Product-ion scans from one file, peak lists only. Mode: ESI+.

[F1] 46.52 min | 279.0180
[279.018]=100
